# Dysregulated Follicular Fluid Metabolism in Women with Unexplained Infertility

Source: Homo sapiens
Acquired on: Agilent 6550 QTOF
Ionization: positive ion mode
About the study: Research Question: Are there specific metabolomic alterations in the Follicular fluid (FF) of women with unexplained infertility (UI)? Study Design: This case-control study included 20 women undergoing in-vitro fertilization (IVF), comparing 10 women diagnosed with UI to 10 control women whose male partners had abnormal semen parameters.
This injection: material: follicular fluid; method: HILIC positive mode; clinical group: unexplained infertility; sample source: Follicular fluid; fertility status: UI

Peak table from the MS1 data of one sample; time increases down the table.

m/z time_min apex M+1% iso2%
791.4589 1.99 1.1e3 - -
118.1211 2.05 7.3e3 - -
399.3041 2.05 4.6e3 24 -
798.4104 2.05 3.5e3 - -
800.4072 2.05 2.7e3 - -
369.2941 2.05 2.3e3 - -
385.2879 2.05 2.3e3 - -
309.2358 2.05 2.2e3 - -
359.2696 2.05 2.2e3 - -
275.0301 2.05 1.8e3 - -
501.3717 2.05 1.5e3 - -
575.4080 2.05 1.4e3 - -
767.5697 2.05 1.3e3 - -
289.2461 2.05 1.2e3 - -
349.0801 2.05 1.1e3 - -
610.5586 2.05 9.8e2 - -
564.5796 2.05 9.6e2 - -
542.8167 2.05 9.2e2 - -
133.0746 2.12 7.7e3 - -
143.1160 2.12 5.2e3 - -
413.3200 2.12 2.7e3 - -
429.3145 2.12 2.6e3 - -
457.3453 2.12 2.4e3 - -
446.6666 2.12 1.7e3 - -
531.3829 2.12 1.4e3 - -
458.3465 2.12 1.3e3 - -
793.4552 2.12 1.3e3 - -
774.5230 2.12 1.0e3 - -
702.7178 2.12 8.8e2 - -
726.4765 2.12 8.2e2 - -
162.1107 2.18 3.0e3 - -
298.0942 2.18 2.0e3 - -
642.7627 2.18 1.2e3 - -
504.6247 2.18 1.1e3 - -
779.4788 2.18 1.1e3 - -
444.3335 2.18 1.1e3 - -
112.1111 2.18 1.0e3 - -
136.0604 2.19 2.6e3 - -
475.2544 2.19 1.3e3 - -
619.4341 2.19 1.2e3 - -
682.4931 2.19 1.2e3 - -
390.7057 2.19 1.1e3 - -
114.8914 2.19 8.7e2 - -
200.2352 2.19 8.3e2 - -
620.5411 2.21 1.0e3 - -
545.1685 2.21 9.2e2 - -
703.5339 2.21 8.6e2 - -
428.6954 2.28 1.6e3 - -
528.8430 2.28 1.1e3 - -
414.3222 2.28 7.1e2 - -
293.0167 2.33 2.3e3 - -
429.1175 2.33 1.9e3 - -
326.3750 2.33 1.9e3 - -
588.4056 2.33 1.0e3 - -
313.1965 2.33 9.5e2 - -
678.4843 2.33 9.1e2 - -
371.1590 2.35 6.1e3 24 -
357.1436 2.35 5.5e3 - -
126.0900 2.35 4.9e3 - -
415.1010 2.35 1.8e3 - -
385.1752 2.35 1.8e3 - -
234.9785 2.35 1.3e3 - -
226.9494 2.35 1.1e3 - -
103.9543 2.35 1.1e3 - -
273.1638 2.35 1.0e3 - -
395.2240 2.37 1.0e3 - -
203.1489 2.37 9.9e2 - -
260.2328 2.37 8.3e2 - -
645.4919 2.37 8.2e2 - -
204.1382 2.38 2.3e3 - -
290.9409 2.38 1.2e3 - -
457.1832 2.38 9.3e2 - -
113.0697 2.40 1.8e3 - -
112.0750 2.40 1.5e3 - -
702.7179 2.47 7.5e2 - -
142.0855 2.51 3.7e3 - -
282.1178 2.51 1.2e3 - -
450.6605 2.51 8.5e2 - -
206.1352 2.51 7.2e2 - -
232.9829 2.53 6.7e3 - -
337.1391 2.53 1.1e3 - -
248.9566 2.53 8.9e2 - -
339.1545 2.53 8.2e2 - -
398.1952 2.53 7.5e2 - -
140.1416 2.53 7.3e2 - -
218.9678 2.54 2.9e3 - -
310.9225 2.54 1.0e3 - -
381.2030 2.54 9.3e2 - -
228.1790 2.54 7.7e2 - -
212.0933 2.56 2.8e3 - -
222.0210 2.56 1.4e3 - -
206.0443 2.56 1.3e3 - -
190.1046 2.56 9.7e2 - -
404.1452 2.56 9.1e2 - -
164.1054 2.56 8.5e2 - -
575.4881 2.56 7.1e2 - -
130.1072 2.58 2.4e3 - -
184.0623 2.58 1.6e3 - -
348.8995 2.58 1.3e3 - -
522.5945 2.58 8.0e2 - -
620.4313 2.58 7.6e2 - -
459.2453 2.59 1.3e3 - -
222.0828 2.59 1.3e3 - -
361.2304 2.59 1.0e3 - -
371.3229 2.59 8.9e2 - -
778.5764 2.59 8.1e2 - -
202.2222 2.59 8.0e2 - -
332.7473 2.59 7.6e2 - -
204.0667 2.66 3.0e3 - -
283.1291 2.66 2.7e3 - -
112.8945 2.66 1.9e3 - -
571.4551 2.66 1.6e3 - -
218.0839 2.66 1.4e3 - -
289.1206 2.66 1.4e3 - -
416.2098 2.66 1.2e3 - -
427.1726 2.66 1.2e3 - -
494.2602 2.66 1.1e3 - -
610.6162 2.66 1.1e3 - -
564.5796 2.66 1.0e3 - -
581.5672 2.66 1.0e3 - -
309.0951 2.66 1.0e3 - -
265.0010 2.66 1.0e3 - -
524.8489 2.66 9.7e2 - -
834.6050 2.66 8.2e2 - -
135.0885 2.66 8.1e2 - -
251.0322 2.72 6.7e3 - -
275.0959 2.72 4.0e3 - -
172.1311 2.72 3.8e3 - -
186.2195 2.72 3.5e3 - -
368.1815 2.72 2.4e3 - -
354.1665 2.72 2.1e3 - -
159.0457 2.72 2.0e3 - -
147.1123 2.72 1.9e3 - -
343.2922 2.72 1.8e3 - -
782.5641 2.72 1.7e3 - -
185.1360 2.72 1.7e3 - -
208.1164 2.72 1.6e3 - -
397.1625 2.72 1.6e3 - -
425.2037 2.72 1.3e3 - -
324.0743 2.72 1.3e3 - -
115.0882 2.72 1.1e3 - -
181.1317 2.72 1.1e3 - -
784.5762 2.72 1.1e3 - -
326.1726 2.72 1.1e3 - -
175.0329 2.72 1.1e3 - -
213.1313 2.72 1.0e3 - -
382.1999 2.72 9.4e2 - -
355.1631 2.72 9.3e2 - -
423.1762 2.72 8.5e2 - -
568.5676 2.72 8.5e2 - -
435.2272 2.72 8.4e2 - -
297.1449 2.75 4.7e3 - -
174.1578 2.75 2.6e3 - -
758.5633 2.75 2.3e3 50 -
240.2298 2.75 1.7e3 - -
112.0751 2.75 1.7e3 - -
814.3836 2.75 1.6e3 - -
192.1207 2.75 1.5e3 - -
380.1847 2.75 1.5e3 - -
127.0714 2.75 1.5e3 - -
780.5466 2.75 1.2e3 - -
397.2073 2.75 1.2e3 - -
781.5483 2.75 1.1e3 - -
541.4438 2.75 1.1e3 - -
760.6132 2.75 1.0e3 - -
366.1700 2.75 9.9e2 - -
114.8916 2.75 9.7e2 - -
325.1759 2.75 9.3e2 - -
795.4515 2.75 9.0e2 - -
508.6184 2.75 9.0e2 - -
778.5436 2.75 8.9e2 - -
270.7949 2.75 8.7e2 - -
419.1919 2.75 8.0e2 - -
419.2711 2.75 8.0e2 - -
444.6699 2.75 7.3e2 - -
462.2350 2.75 7.1e2 - -
272.9667 2.77 3.7e3 - -
352.1865 2.77 3.6e3 - -
707.4854 2.77 3.1e3 - -
156.1058 2.77 2.5e3 - -
736.5357 2.77 2.4e3 61 -
309.1452 2.77 1.9e3 - -
265.1187 2.77 1.9e3 - -
760.5764 2.77 1.5e3 55 -
230.1728 2.77 1.5e3 - -
222.1257 2.77 1.4e3 - -
408.9322 2.77 1.2e3 - -
786.5930 2.77 1.2e3 - -
139.0854 2.77 1.2e3 - -
372.9569 2.77 1.1e3 - -
278.0427 2.77 1.1e3 - -
548.6060 2.77 1.1e3 - -
765.5718 2.77 1.0e3 - -
412.2804 2.77 1.0e3 - -
783.5580 2.77 9.9e2 - -
765.5346 2.77 9.1e2 - -
371.2262 2.77 8.0e2 - -
764.6105 2.77 7.7e2 - -
132.1000 2.78 3.2e3 - -
295.1305 2.78 1.6e3 - -
